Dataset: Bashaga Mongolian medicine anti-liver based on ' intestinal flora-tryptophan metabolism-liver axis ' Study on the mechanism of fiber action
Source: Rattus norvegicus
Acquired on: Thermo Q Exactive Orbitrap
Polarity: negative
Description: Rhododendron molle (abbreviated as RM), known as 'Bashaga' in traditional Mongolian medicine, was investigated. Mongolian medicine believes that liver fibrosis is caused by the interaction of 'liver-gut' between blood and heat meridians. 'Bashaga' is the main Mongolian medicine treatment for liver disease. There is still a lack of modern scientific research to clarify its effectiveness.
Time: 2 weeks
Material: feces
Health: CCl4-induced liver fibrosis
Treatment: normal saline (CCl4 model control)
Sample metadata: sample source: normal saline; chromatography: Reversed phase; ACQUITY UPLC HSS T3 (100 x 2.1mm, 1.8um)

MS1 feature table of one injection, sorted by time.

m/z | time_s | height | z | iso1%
235.8436 | 614 | 6.1e4 | - | -
116.9609 | 614 | 5.3e4 | - | -
171.9460 | 614 | 5.1e4 | - | -
443.3166 | 614 | 3.4e4 | - | -
163.0601 | 614 | 2.3e4 | - | -
250.1446 | 614 | 2.3e4 | - | -
699.3201 | 616 | 1.8e5 | 1 | 50
461.3637 | 616 | 1.1e5 | - | -
295.9225 | 616 | 1.1e5 | - | -
465.3041 | 616 | 5.9e4 | - | -
585.4152 | 616 | 5.0e4 | - | -
401.1634 | 619 | 2.9e5 | - | -
448.1556 | 619 | 1.7e5 | - | -
116.9306 | 619 | 8.7e4 | - | -
498.2972 | 619 | 5.3e4 | - | -
130.0400 | 619 | 5.2e4 | - | -
435.9058 | 619 | 4.4e4 | - | -
187.9651 | 619 | 2.3e4 | - | -
274.8855 | 621 | 6.5e4 | - | -
259.9504 | 621 | 5.6e4 | - | -
239.1287 | 621 | 5.1e4 | - | -
131.0702 | 621 | 4.4e4 | - | -
352.9057 | 621 | 4.3e4 | - | -
100.9245 | 621 | 3.6e4 | - | -
147.9619 | 621 | 2.3e4 | - | -
185.9148 | 621 | 2.0e4 | - | -
134.9205 | 621 | 1.9e4 | - | -
217.8534 | 623 | 1.9e5 | - | -
214.8589 | 623 | 9.2e4 | - | -
338.7607 | 623 | 6.4e4 | - | -
426.8012 | 623 | 5.3e4 | - | -
202.8567 | 623 | 5.0e4 | - | -
265.0565 | 623 | 4.7e4 | - | -
200.8507 | 623 | 4.7e4 | - | -
157.9303 | 623 | 4.3e4 | - | -
310.8417 | 623 | 3.8e4 | - | -
198.9334 | 623 | 3.1e4 | - | -
222.8404 | 625 | 2.8e5 | - | -
310.2388 | 625 | 1.1e5 | - | -
253.1444 | 625 | 1.1e5 | - | -
313.8363 | 625 | 9.3e4 | - | -
342.8726 | 625 | 6.7e4 | - | -
199.9110 | 625 | 4.7e4 | - | -
306.9193 | 625 | 4.5e4 | - | -
148.9177 | 625 | 3.4e4 | - | -
106.0398 | 625 | 3.3e4 | - | -
116.9315 | 627 | 1.4e5 | - | -
115.9135 | 627 | 4.6e4 | - | -
157.8619 | 627 | 2.1e4 | - | -
195.9968 | 629 | 4.3e5 | - | -
438.2079 | 629 | 4.2e5 | - | -
316.9477 | 629 | 4.1e5 | - | -
440.0745 | 629 | 3.9e5 | - | -
353.9543 | 629 | 3.3e5 | - | -
442.0712 | 629 | 3.1e5 | - | -
181.0709 | 629 | 3.1e5 | - | -
408.1611 | 629 | 3.1e5 | - | -
285.9668 | 629 | 2.7e5 | - | -
180.9722 | 629 | 2.5e5 | - | -
429.1947 | 629 | 2.5e5 | - | -
384.9354 | 629 | 2.4e5 | - | -
301.0331 | 629 | 2.4e5 | - | -
121.0283 | 629 | 2.4e5 | - | -
549.3647 | 629 | 2.3e5 | - | -
447.1455 | 629 | 2.3e5 | - | -
194.9052 | 629 | 2.3e5 | - | -
452.9229 | 629 | 2.1e5 | - | -
115.9150 | 629 | 2.0e5 | - | -
329.0281 | 629 | 2.0e5 | - | -
497.2946 | 629 | 1.8e5 | - | -
382.1615 | 629 | 1.6e5 | - | -
396.8910 | 629 | 1.5e5 | - | -
237.0613 | 629 | 1.5e5 | - | -
328.0521 | 629 | 1.5e5 | - | -
178.8425 | 629 | 1.4e5 | - | -
303.0302 | 629 | 1.3e5 | - | -
427.1633 | 629 | 1.3e5 | - | -
421.9418 | 629 | 1.3e5 | - | -
466.1668 | 629 | 1.2e5 | - | -
160.9345 | 629 | 1.2e5 | - | -
328.9038 | 629 | 1.2e5 | - | -
444.0684 | 629 | 1.0e5 | - | -
469.9128 | 629 | 1.0e5 | - | -
489.9289 | 629 | 9.7e4 | - | -
331.9726 | 629 | 9.3e4 | - | -
331.0251 | 629 | 8.3e4 | - | -
180.8393 | 629 | 7.9e4 | - | -
273.0384 | 629 | 7.8e4 | - | -
128.9273 | 629 | 7.5e4 | - | -
579.9507 | 629 | 5.6e4 | - | -
216.9441 | 629 | 3.9e4 | - | -
366.3017 | 629 | 3.5e4 | - | -
134.0348 | 629 | 2.5e4 | - | -
188.9489 | 629 | 2.4e4 | - | -
374.9065 | 629 | 2.4e4 | - | -
781.3048 | 631 | 2.4e5 | 1 | 61
333.9382 | 631 | 2.1e5 | - | -
356.0471 | 631 | 2.0e5 | - | -
279.2328 | 631 | 1.5e5 | - | -
209.0661 | 631 | 1.4e5 | - | -
138.8889 | 631 | 1.1e5 | - | -
118.8984 | 631 | 9.8e4 | - | -
609.4729 | 631 | 9.5e4 | - | -
537.9001 | 631 | 6.4e4 | - | -
437.1164 | 631 | 6.3e4 | - | -
343.9256 | 631 | 3.8e4 | - | -
275.9384 | 631 | 3.8e4 | - | -
491.2836 | 631 | 3.3e4 | - | -
182.0062 | 631 | 2.8e4 | - | -
200.9541 | 631 | 2.5e4 | - | -
204.9313 | 631 | 1.8e4 | - | -
149.9934 | 634 | 3.7e5 | - | -
467.3276 | 634 | 1.9e5 | - | -
589.4475 | 634 | 1.9e5 | 1 | 49
199.8503 | 634 | 1.8e5 | - | -
499.3050 | 634 | 1.3e5 | - | -
401.9253 | 634 | 9.4e4 | - | -
178.8392 | 634 | 9.0e4 | - | -
102.9555 | 634 | 7.8e4 | - | -
238.9315 | 634 | 6.2e4 | - | -
331.9227 | 634 | 3.1e4 | - | -
349.8343 | 634 | 2.1e4 | - | -
299.2590 | 636 | 4.0e5 | - | -
417.3374 | 636 | 2.5e5 | - | -
354.3012 | 636 | 2.4e5 | - | -
184.9151 | 636 | 1.7e5 | - | -
221.0813 | 636 | 9.9e4 | - | -
174.8863 | 636 | 9.4e4 | - | -
587.4311 | 636 | 4.6e4 | - | -
412.2891 | 638 | 6.9e4 | - | -
338.7609 | 638 | 6.7e4 | - | -
115.9530 | 638 | 5.8e4 | - | -
116.9613 | 638 | 5.8e4 | - | -
377.2730 | 638 | 5.0e4 | - | -
438.9317 | 638 | 4.6e4 | - | -
461.8307 | 638 | 4.4e4 | - | -
341.8237 | 638 | 4.3e4 | - | -
619.4571 | 638 | 2.5e4 | - | -
593.4696 | 638 | 2.1e4 | - | -
146.9205 | 640 | 1.9e5 | - | -
375.1850 | 640 | 9.7e4 | - | -
461.3641 | 640 | 9.4e4 | - | -
413.8816 | 640 | 3.7e4 | - | -
267.9279 | 642 | 2.1e5 | - | -
115.9152 | 642 | 1.8e5 | - | -
115.9160 | 642 | 1.6e5 | - | -
116.9316 | 642 | 1.2e5 | - | -
212.9103 | 642 | 8.0e4 | - | -
323.9093 | 642 | 6.7e4 | - | -
173.9253 | 642 | 6.4e4 | - | -
321.0435 | 642 | 5.9e4 | - | -
236.9494 | 642 | 5.6e4 | - | -
698.9099 | 642 | 5.4e4 | - | -
427.8502 | 642 | 5.2e4 | - | -
408.8869 | 642 | 4.7e4 | - | -
554.8902 | 642 | 4.6e4 | - | -
764.9016 | 642 | 4.1e4 | - | -
411.8809 | 642 | 2.6e4 | - | -
224.9086 | 642 | 2.2e4 | - | -
268.9280 | 642 | 1.9e4 | - | -
118.9256 | 644 | 3.6e5 | - | -
591.4630 | 644 | 3.3e5 | 1 | 40
202.9056 | 644 | 1.6e5 | - | -
125.9277 | 644 | 1.1e5 | - | -
613.4439 | 644 | 8.3e4 | 1 | 46
359.8630 | 644 | 7.1e4 | - | -
511.7790 | 644 | 5.5e4 | - | -
254.8518 | 644 | 5.4e4 | - | -
129.9352 | 644 | 4.6e4 | - | -
291.8754 | 644 | 4.1e4 | - | -
391.8967 | 644 | 3.3e4 | - | -
214.8795 | 644 | 2.2e4 | - | -
367.1582 | 646 | 1.1e5 | - | -
444.8407 | 646 | 5.4e4 | - | -
235.8436 | 646 | 5.3e4 | - | -
145.0497 | 646 | 3.8e4 | - | -
304.9371 | 646 | 3.6e4 | - | -
316.7787 | 646 | 3.6e4 | - | -
662.4759 | 646 | 3.0e4 | - | -
284.8412 | 648 | 2.3e5 | 1 | 27
367.2641 | 648 | 1.4e5 | - | -
191.1070 | 648 | 6.0e4 | - | -
418.3408 | 648 | 6.0e4 | - | -
106.0398 | 648 | 5.0e4 | - | -
116.9339 | 648 | 3.8e4 | - | -
138.0186 | 648 | 3.1e4 | - | -
146.9206 | 651 | 1.7e5 | - | -
463.3429 | 651 | 1.1e5 | - | -
306.8231 | 651 | 6.9e4 | - | -
450.8538 | 651 | 3.6e4 | - | -
169.0148 | 651 | 3.6e4 | - | -
323.8132 | 653 | 1.4e5 | - | -
408.7909 | 653 | 1.0e5 | 1 | 18
238.8353 | 653 | 8.5e4 | - | -
429.8198 | 653 | 4.8e4 | - | -
363.2210 | 653 | 4.5e4 | - | -
356.9565 | 653 | 4.2e4 | - | -
129.0545 | 653 | 2.1e4 | - | -
314.8787 | 655 | 1.8e5 | - | -
223.8405 | 655 | 9.4e4 | - | -
